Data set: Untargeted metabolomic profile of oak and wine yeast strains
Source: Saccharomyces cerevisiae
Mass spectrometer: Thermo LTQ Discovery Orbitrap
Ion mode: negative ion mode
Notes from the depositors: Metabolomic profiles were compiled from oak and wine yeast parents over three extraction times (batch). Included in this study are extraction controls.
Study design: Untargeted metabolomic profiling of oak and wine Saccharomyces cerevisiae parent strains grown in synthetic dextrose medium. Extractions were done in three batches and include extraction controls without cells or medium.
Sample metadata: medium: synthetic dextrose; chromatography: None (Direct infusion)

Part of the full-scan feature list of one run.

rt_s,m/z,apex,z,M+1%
9,656.659,4.3e5,-,-
9,656.900,2.7e5,-,-
9,281.248,2.0e5,1,19
9,164.181,9.5e4,-,-
9,657.273,9.0e4,-,-
9,72.967,6.5e4,-,-
9,72.966,6.4e4,-,-
9,164.242,4.6e4,-,-
9,164.235,4.0e4,-,-
9,656.428,2.9e5,3,65
9,164.134,8.3e4,-,-
9,164.173,7.5e4,-,-
9,72.962,6.9e4,-,-
9,72.988,3.3e4,-,-
10,255.233,1.4e6,1,15
10,656.551,2.6e5,-,-
10,265.148,1.4e5,-,-
10,339.200,8.0e4,-,-
10,72.948,6.0e4,-,-
10,326.571,5.9e4,-,-
10,72.976,5.9e4,-,-
10,164.187,5.8e4,-,-
10,72.938,5.8e4,-,-
10,326.546,3.1e4,-,-
10,656.587,2.4e5,-,-
10,284.267,2.3e5,-,-
11,656.524,4.9e5,-,-
11,656.280,2.6e5,-,-
11,164.119,8.4e4,-,-
11,164.130,7.7e4,-,-
11,87.311,3.7e4,-,-
11,326.591,2.0e5,-,-
11,72.914,5.9e4,-,-
12,283.264,1.4e6,-,-
12,656.730,3.6e5,-,-
12,164.195,1.2e5,-,-
12,298.942,6.5e4,-,-
12,164.084,4.5e4,-,-
12,656.685,4.2e5,-,-
12,388.155,6.8e4,-,-
